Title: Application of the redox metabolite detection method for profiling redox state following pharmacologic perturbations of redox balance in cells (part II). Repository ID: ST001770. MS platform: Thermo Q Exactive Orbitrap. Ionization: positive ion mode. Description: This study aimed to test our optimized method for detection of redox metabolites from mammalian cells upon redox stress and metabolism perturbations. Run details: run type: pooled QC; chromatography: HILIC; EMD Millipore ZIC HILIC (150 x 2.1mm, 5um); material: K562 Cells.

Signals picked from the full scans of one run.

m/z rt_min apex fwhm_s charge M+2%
804.942 5.45 4.7e5 28 1 19
132.109 5.45 2.8e5 15 - -
121.072 5.45 2.8e5 11 - -
86.100 5.45 2.6e5 11 - -
205.118 5.45 1.4e5 17 - -
560.469 5.45 1.3e5 51 - -
772.969 5.45 1.1e5 9 - -
172.152 5.45 1.1e5 30 - -
332.145 5.45 1.1e5 26 - -
141.139 5.45 6.4e4 15 - -
228.097 5.49 6.1e5 39 1 -
85.028 5.49 2.7e5 9 - -
146.980 5.49 2.0e5 92 - -
204.106 5.49 1.7e5 11 - -
256.175 5.49 5.9e4 11 - -
272.112 5.49 5.6e4 13 - -
336.325 5.49 4.8e4 15 - -
241.081 5.49 4.7e4 9 - -
155.081 5.52 4.8e5 15 - -
320.133 5.52 1.3e5 19 - -
436.341 5.52 8.2e4 17 - -
139.112 5.52 6.2e4 11 - -
460.269 5.52 6.0e4 17 - -
98.984 5.52 5.3e4 17 - -
133.072 5.52 5.2e4 11 - -
238.180 5.52 5.0e4 11 - -
204.115 5.56 9.1e5 15 - -
204.113 5.56 7.9e5 17 - -
173.092 5.56 6.9e5 19 - -
76.076 5.56 3.4e5 15 - -
204.111 5.56 2.5e5 21 - -
428.275 5.56 1.9e5 56 - -
139.123 5.56 1.9e5 34 - -
340.267 5.56 1.6e5 19 - -
442.036 5.56 1.4e5 11 - -
204.087 5.56 1.4e5 37 - -
358.233 5.56 1.3e5 21 - -
383.399 5.56 8.3e4 11 - -
143.154 5.56 7.0e4 11 - -
474.378 5.56 6.1e4 9 - -
150.112 5.56 5.9e4 9 - -
266.088 5.60 4.7e5 17 - -
408.971 5.60 3.2e5 32 - -
216.098 5.60 1.9e5 17 - -
227.086 5.60 1.2e5 15 - -
399.250 5.60 8.4e4 15 - -
339.263 5.63 7.5e5 60 - -
204.133 5.63 6.1e5 15 - -
202.119 5.63 3.9e5 21 - -
204.522 5.63 5.8e4 9 - -
145.049 5.67 4.9e5 21 - -
284.098 5.67 4.6e5 26 - -
300.120 5.67 4.3e5 19 - -
89.107 5.67 1.3e5 13 - -
204.199 5.67 1.3e5 9 - -
177.113 5.67 1.1e5 17 - -
294.054 5.67 9.5e4 88 - -
168.090 5.67 9.2e4 13 - -
163.079 5.70 4.5e5 19 - -
116.071 5.70 4.5e5 17 - -
86.093 5.70 1.9e5 11 - -
269.124 5.70 1.6e5 32 - -
84.044 5.70 1.6e5 19 - -
610.182 5.70 1.1e5 66 - -
102.091 5.70 9.7e4 24 - -
147.080 5.70 8.0e4 9 - -
101.060 5.70 7.7e4 11 - -
84.081 5.70 7.2e4 13 - -
456.916 5.70 6.8e4 17 - -
333.334 5.70 6.6e4 13 - -
219.195 5.70 6.0e4 13 - -
206.048 5.70 5.4e4 17 - -
132.096 5.74 8.4e5 13 - -
194.084 5.74 6.3e5 43 - -
160.097 5.74 3.5e5 15 - -
132.110 5.74 2.5e5 15 - -
177.058 5.74 1.9e5 19 - -
115.075 5.74 1.4e5 17 - -
119.085 5.74 1.4e5 15 - -
358.197 5.74 1.3e5 11 - -
782.566 5.74 1.1e5 11 - -
184.058 5.74 1.1e5 13 - -
704.576 5.74 9.3e4 13 - -
193.133 5.74 9.0e4 53 - -
526.431 5.74 8.8e4 24 - -
400.243 5.74 8.0e4 15 - -
774.633 5.74 7.7e4 9 - -
285.102 5.74 7.6e4 13 - -
772.619 5.74 7.3e4 17 - -
370.233 5.77 8.9e5 15 - -
332.331 5.77 3.3e5 88 - -
858.894 5.77 2.5e5 26 - -
279.158 5.77 2.2e5 97 - -
87.093 5.77 1.8e5 15 - -
193.155 5.77 1.8e5 9 - -
263.076 5.77 1.5e5 19 - -
106.086 5.77 1.3e5 13 - -
444.270 5.77 1.2e5 13 - -
554.334 5.77 1.2e5 15 - -
514.312 5.77 1.1e5 17 - -
350.181 5.77 1.1e5 11 - -
201.087 5.77 1.1e5 9 - -
710.198 5.77 1.1e5 26 - -
601.334 5.77 1.0e5 9 - -
826.923 5.77 1.0e5 28 - -
664.460 5.77 9.2e4 15 - -
116.107 5.77 9.0e4 9 - -
84.508 5.77 7.4e4 17 - -
440.943 5.81 1.0e6 28 1 -
92.110 5.81 7.3e5 15 - -
133.099 5.81 5.9e5 15 - -
176.066 5.81 4.9e5 17 - -
137.046 5.81 3.8e5 15 - -
425.300 5.81 3.6e5 22 1 -
132.142 5.81 2.7e5 15 - -
113.107 5.81 2.5e5 96 - -
321.201 5.81 2.0e5 11 - -
236.124 5.81 1.7e5 15 - -
432.238 5.81 1.6e5 15 - -
313.175 5.81 1.5e5 24 - -
86.075 5.81 1.3e5 11 - -
203.081 5.81 1.1e5 19 - -
808.583 5.81 8.6e4 13 - -
444.331 5.81 8.5e4 15 - -
84.509 5.81 8.4e4 13 - -
86.101 5.81 8.3e4 9 - -
73.065 5.81 5.2e4 11 - -
86.099 5.85 4.9e5 13 - -
193.095 5.85 2.0e5 39 - -
416.259 5.85 2.0e5 9 - -
132.060 5.85 1.8e5 9 - -
189.087 5.85 1.8e5 34 - -
462.146 5.85 1.7e5 73 - -
231.097 5.85 1.7e5 37 - -
652.030 5.85 1.6e5 54 - -
342.169 5.85 1.6e5 15 - -
132.119 5.85 1.4e5 13 - -
312.111 5.85 1.2e5 30 - -
118.262 5.85 1.2e5 11 - -
252.102 5.85 1.2e5 19 - -
229.086 5.85 7.2e4 13 - -
261.242 5.85 7.0e4 11 - -
222.087 5.85 6.9e4 13 - -
131.162 5.88 2.6e5 41 - -
433.330 5.88 2.1e5 235 - -
366.186 5.88 1.7e5 9 - -
707.539 5.88 1.2e5 24 - -
119.083 5.92 7.2e5 15 - -
118.079 5.92 4.2e5 15 - -
118.051 5.92 3.6e5 13 - -
118.094 5.92 3.2e5 9 - -
118.071 5.92 2.7e5 6 - -
257.074 5.92 1.4e5 15 - -
126.066 5.92 1.3e5 15 - -
532.384 5.92 1.2e5 76 - -
374.062 5.92 1.1e5 86 - -
97.991 5.92 7.6e4 32 - -
718.572 5.92 7.3e4 17 - -
219.195 5.92 5.9e4 9 - -
288.191 5.95 2.2e5 19 - -
257.147 5.95 1.9e5 11 - -
252.997 5.95 1.3e5 138 - -
358.233 5.95 1.3e5 22 - -
814.630 5.95 1.2e5 19 - -
195.101 5.95 1.2e5 76 - -
440.267 5.95 1.2e5 80 - -
325.143 5.95 9.1e4 76 - -
234.185 5.95 8.5e4 26 - -
416.001 5.95 8.1e4 15 - -
185.117 5.95 7.1e4 9 - -
304.248 5.95 6.2e4 28 - -
202.071 5.95 5.2e4 9 - -
174.124 5.99 8.1e5 13 - -
447.346 5.99 6.7e4 11 - -
158.081 6.03 6.0e5 43 - -
150.051 6.03 2.8e5 13 - -
356.279 6.03 2.7e5 233 - -
176.139 6.03 2.4e5 24 - -
258.108 6.03 1.9e5 24 - -
158.096 6.03 9.2e4 30 - -
436.341 6.03 8.8e4 24 - -
214.099 6.03 5.7e4 9 - -
90.066 6.06 3.4e5 15 - -
287.118 6.06 2.8e5 11 - -
170.060 6.06 2.0e5 17 - -
140.068 6.06 1.5e5 22 - -
106.049 6.06 1.0e5 19 - -
159.149 6.06 8.8e4 26 - -
172.169 6.06 7.3e4 22 - -
152.065 6.06 6.5e4 11 - -
144.081 6.10 4.3e5 19 - -
249.060 6.10 4.1e5 19 - -
118.065 6.10 3.7e5 20 - -
132.081 6.10 3.1e5 17 - -
194.022 6.10 2.7e5 22 - -
171.028 6.10 2.7e5 15 - -
150.064 6.10 2.7e5 11 - -
337.161 6.10 2.5e5 13 - -
645.032 6.10 2.3e5 17 - -
178.130 6.10 1.7e5 11 - -
